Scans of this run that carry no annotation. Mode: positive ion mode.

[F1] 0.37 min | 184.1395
Other peaks [<25%]: 79.0625 92.0639 105.0669 123.1229 124.1175 125.1126 153.0575
Main peaks [>25%]: 79.0512 93.0689 107.0878 121.0993 131.0841 149.0928 167.1063

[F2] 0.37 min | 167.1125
Other peaks [<25%]: 79.0537 83.0487 91.0523 93.0690 105.0693 107.0492 108.0885 125.0588 125.0961 131.0853 150.1012
Main peaks [>25%]: 107.0850 121.1007 149.0956

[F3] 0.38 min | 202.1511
Other peaks [<25%]: 81.0691 108.0891 109.0623 125.0581 125.1017 139.1110 149.1279 150.1006 168.1076 185.1194
Main peaks [>25%]: 107.0841 121.1000 149.0977 167.1063

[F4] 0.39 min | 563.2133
Other peaks [<25%]: 107.0852 121.1009 125.0601 149.0964 150.0995 168.1099 185.1351 203.1468 283.1038 284.0980
Main peaks [>25%]: 167.1073 184.1340 202.1447 282.1021

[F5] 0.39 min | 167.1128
Other peaks [<25%]: 79.0538 83.0485 93.0690 105.0689 107.0481 108.0888 122.1035 125.0597 125.0956 131.0851 150.0997
Main peaks [>25%]: 107.0851 121.1013 149.0965

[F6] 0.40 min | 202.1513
Other peaks [<25%]: 79.0541 81.0770 93.0682 105.0695 108.0874 125.0942 131.0854 150.0971 168.1133 185.1171
Main peaks [>25%]: 107.0847 121.0995 149.0970 167.1063

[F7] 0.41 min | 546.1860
Other peaks [<25%]: 121.1005 125.0590 168.1108 185.1191 185.1322 189.0895 283.1057 287.0568
Main peaks [>25%]: 107.0848 149.0959 167.1069 184.1338 202.1442 282.1009

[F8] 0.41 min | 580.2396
Other peaks [<25%]: 107.0849 121.1009 149.0963 168.1104 185.1352 202.1444 203.1039 203.1470 218.1391 283.1041 284.0995
Main peaks [>25%]: 167.1072 184.1338 282.1018

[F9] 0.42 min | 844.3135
Other peaks [<25%]: 107.0847 149.0968 167.1063 184.1329 202.1446 283.1038 284.0989 287.0552 299.1267 546.1659 547.1710 563.1953
Main peaks [>25%]: 282.1017

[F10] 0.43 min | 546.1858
Other peaks [<25%]: 121.1005 125.0599 168.1102 185.1184 185.1361 189.0882 283.1023 287.0568
Main peaks [>25%]: 107.0849 149.0965 167.1069 184.1336 202.1439 282.1005

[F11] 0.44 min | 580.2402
Other peaks [<25%]: 107.0849 121.1010 149.0964 168.1099 185.1351 202.1441 203.1053 203.1458 218.1391 283.1037 284.0994
Main peaks [>25%]: 167.1071 184.1338 282.1017

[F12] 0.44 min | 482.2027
Other peaks [<25%]: 115.0389 139.0388 172.0694 183.0658 237.0775 285.0976 297.0981 303.1064 333.1177
Main peaks [>25%]: 133.0498 171.0654 195.0655 213.0768 267.0864

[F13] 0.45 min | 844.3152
Other peaks [<25%]: 107.0859 149.0950 167.1068 184.1333 202.1446 283.1035 284.0996 287.0574 299.1270 546.1677 563.1917
Main peaks [>25%]: 282.1020

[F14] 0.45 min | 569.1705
Other peaks [<25%]: 107.0852 167.1071 190.0919 191.0994 207.1000 282.1002 288.0586 289.0533 305.0551 323.0649 453.1415 471.1526
Main peaks [>25%]: 189.0892 287.0561

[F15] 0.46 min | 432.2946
Other peaks [<25%]: 89.0593 134.0888 172.0676 178.1144 221.1391 327.2024 371.2302 413.0792 416.2556 417.2608
Main peaks [>25%]: 133.0860 171.0649 177.1127 415.2536

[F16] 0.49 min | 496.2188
Other peaks [<25%]: 115.0391 133.0495 133.0875 186.0841 197.0803 209.0808 227.0918 281.1021 282.1044 299.1137 311.1118 347.1335
Main peaks [>25%]: 185.0811 317.1229

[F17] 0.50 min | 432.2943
Other peaks [<25%]: 89.0589 119.0854 134.0892 139.0381 172.0674 221.1393 371.2296 413.0779 416.2550 430.2658
Main peaks [>25%]: 133.0862 171.0659 177.1121 415.2540

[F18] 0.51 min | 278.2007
Other peaks [<25%]: 84.0804 129.0691 155.0858 178.0781 179.0852 191.0860 192.0898 205.1017 218.1089 234.1363
Main peaks [>25%]: 91.0534 105.0689 117.0694 233.1332

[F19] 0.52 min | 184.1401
Other peaks [<25%]: 73.0844 85.0628 107.0837 127.0140 131.0835 149.0950 153.0535 167.1048
Main peaks [>25%]: 72.0805 156.1381 157.1416

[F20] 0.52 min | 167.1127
Other peaks [<25%]: 79.0528 83.0482 84.9595 93.0703 105.0686 108.0881 122.1035 125.0590 125.0950 131.0848 150.1006
Main peaks [>25%]: 107.0850 121.1002 149.0964

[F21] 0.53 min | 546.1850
Other peaks [<25%]: 89.0584 121.0993 168.1093 177.1134 185.1198 185.1336 185.1383
Main peaks [>25%]: 107.0852 133.0875 149.0948 167.1056 184.1331 202.1455 282.0996

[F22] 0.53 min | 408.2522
Other peaks [<25%]: 133.0889 161.0955 185.1314 239.1418 267.1736 277.1597 285.1880 314.1822 356.1975 373.2000
Main peaks [>25%]: 295.1686 296.1729 313.1793 355.1909

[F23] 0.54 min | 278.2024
Other peaks [<25%]: 84.0798 91.0539 105.0696 117.0698 129.0700 155.0858 178.0776 179.0855 191.0862 192.0903 205.1010 218.1092 234.1366
Main peaks [>25%]: 233.1338

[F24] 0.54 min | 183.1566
Other peaks [<25%]: 73.0834 85.0634 157.1419
Main peaks [>25%]: 72.0803 156.1387

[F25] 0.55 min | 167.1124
Other peaks [<25%]: 79.0532 105.0677 107.0468 108.0901 124.0821 125.0587 125.0942 142.1237 150.1012 151.0955
Main peaks [>25%]: 93.0682 107.0841 121.1006 149.0967

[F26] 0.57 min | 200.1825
Other peaks [<25%]: 72.0802 157.1407 184.1518
Main peaks [>25%]: 156.1382 183.1496

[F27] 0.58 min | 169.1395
Other peaks [<25%]: 72.0791 73.0847 85.0664 109.0986 110.0092 111.0435 126.0887 128.0173 141.0551 143.1271 147.0290 151.0331 151.0722
Main peaks [>25%]: 142.1220

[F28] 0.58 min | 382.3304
Other peaks [<25%]: 72.0797 156.1385 157.1414 184.1524
Main peaks [>25%]: 183.1497

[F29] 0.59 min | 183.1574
Other peaks [<25%]: 85.0639 157.1414
Main peaks [>25%]: 72.0807 156.1391

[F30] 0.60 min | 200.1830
Other peaks [<25%]: 72.0802 157.1419 184.1520
Main peaks [>25%]: 156.1386 183.1496

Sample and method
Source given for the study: eudicotyledons
Instrument: Maxis II q-TOF
Preparation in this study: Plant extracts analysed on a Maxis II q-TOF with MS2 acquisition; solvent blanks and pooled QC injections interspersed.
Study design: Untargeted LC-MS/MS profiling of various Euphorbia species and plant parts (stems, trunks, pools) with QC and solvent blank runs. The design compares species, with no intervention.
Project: Various plant parts
Tags: Euphorbia, LC-MS
Repository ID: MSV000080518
